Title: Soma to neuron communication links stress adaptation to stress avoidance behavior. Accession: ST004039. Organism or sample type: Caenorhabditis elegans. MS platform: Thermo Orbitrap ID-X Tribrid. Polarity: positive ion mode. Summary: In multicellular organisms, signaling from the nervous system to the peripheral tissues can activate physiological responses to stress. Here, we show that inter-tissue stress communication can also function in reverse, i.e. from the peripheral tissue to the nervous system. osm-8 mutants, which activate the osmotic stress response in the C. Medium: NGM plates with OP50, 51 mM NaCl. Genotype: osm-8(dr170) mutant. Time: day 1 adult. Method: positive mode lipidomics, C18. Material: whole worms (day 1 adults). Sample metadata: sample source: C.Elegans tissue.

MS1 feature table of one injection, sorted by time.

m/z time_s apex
406.2797 731 1.7e5
368.2278 731 1.4e5
424.2540 731 1.3e5
385.1833 731 1.2e5
329.1570 731 1.2e5
488.3217 731 1.2e5
397.1832 731 1.0e5
311.1463 731 1.0e5
436.3420 732 8.1e5
364.2329 732 5.2e5
408.2591 732 4.1e5
448.2903 732 3.9e5
334.2224 732 3.8e5
464.2852 732 3.0e5
432.2954 732 2.6e5
462.3060 732 2.4e5
434.2747 732 2.3e5
446.3111 732 2.0e5
466.3008 732 1.7e5
294.1910 732 1.6e5
522.3271 732 1.3e5
567.9105 732 1.3e5
1134.8140 732 1.3e5
410.2747 732 1.3e5
332.2067 734 3.5e5
352.2329 734 3.2e5
422.2747 734 2.2e5
290.1961 734 2.1e5
478.3889 734 2.1e5
438.2695 734 1.7e5
344.2431 734 1.5e5
362.2536 734 1.5e5
520.3115 734 1.3e5
596.5399 734 1.2e5
482.2959 734 1.0e5
405.2676 734 1.0e5
466.4617 735 3.6e5
768.5512 735 3.3e5
738.5039 735 3.1e5
834.6007 737 2.8e5
